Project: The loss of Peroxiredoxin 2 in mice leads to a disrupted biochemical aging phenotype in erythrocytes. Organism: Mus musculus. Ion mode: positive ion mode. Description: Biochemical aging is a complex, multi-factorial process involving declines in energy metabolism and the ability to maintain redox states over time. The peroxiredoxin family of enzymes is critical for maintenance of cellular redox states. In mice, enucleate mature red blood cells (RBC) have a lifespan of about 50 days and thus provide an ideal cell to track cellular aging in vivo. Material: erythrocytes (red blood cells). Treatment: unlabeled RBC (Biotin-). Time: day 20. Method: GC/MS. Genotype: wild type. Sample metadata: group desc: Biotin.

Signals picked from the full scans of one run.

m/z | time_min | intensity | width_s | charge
187.4 | 3.03 | 1.8e8 | 2 | -
174.5 | 3.03 | 9.5e5 | 2 | -
161.0 | 3.03 | 3.7e5 | 3 | -
253.1 | 3.03 | 3.2e5 | 2 | -
97.5 | 3.04 | 1.2e6 | 2 | -
221.1 | 3.05 | 6.6e7 | 1 | 1
205.1 | 3.05 | 4.5e6 | 1 | -
71.0 | 3.05 | 3.1e6 | 1 | -
207.1 | 3.05 | 1.2e6 | 2 | 1
206.1 | 3.05 | 1.2e6 | 1 | -
95.0 | 3.05 | 7.6e5 | 1 | -
217.9 | 3.05 | 7.4e5 | 1 | -
204.1 | 3.05 | 4.4e5 | 1 | -
216.9 | 3.05 | 4.2e5 | 1 | -
71.9 | 3.11 | 4.5e6 | 3 | -
130.1 | 3.12 | 3.1e6 | 1 | -
144.2 | 3.12 | 1.5e6 | 1 | -
151.1 | 3.14 | 1.3e6 | 1 | -
244.2 | 3.14 | 3.1e5 | 1 | -
152.1 | 3.14 | 3.1e5 | 1 | -
147.1 | 3.18 | 7.8e6 | 1 | 1
153.0 | 3.18 | 4.5e6 | 1 | 1
155.0 | 3.18 | 1.5e6 | 1 | 1
66.1 | 3.18 | 8.9e5 | 1 | -
181.1 | 3.18 | 7.4e5 | 1 | 1
131.0 | 3.18 | 7.2e5 | 1 | -
93.0 | 3.18 | 4.0e5 | 1 | -
183.1 | 3.18 | 3.6e5 | 1 | 1
152.1 | 3.18 | 3.2e5 | 1 | -
137.0 | 3.18 | 3.0e5 | 1 | -
146.0 | 3.18 | 3.8e5 | 2 | -
74.1 | 3.19 | 4.4e6 | 1 | -
89.1 | 3.19 | 9.4e5 | 1 | 1
116.1 | 3.20 | 6.6e5 | 1 | -
151.0 | 3.29 | 4.2e5 | 1 | 1
56.1 | 3.30 | 8.4e5 | 1 | -
69.1 | 3.30 | 6.1e5 | 1 | -
144.1 | 3.30 | 5.0e5 | 1 | 1
204.1 | 3.31 | 4.7e5 | 2 | 1
59.1 | 3.31 | 4.1e5 | 2 | -
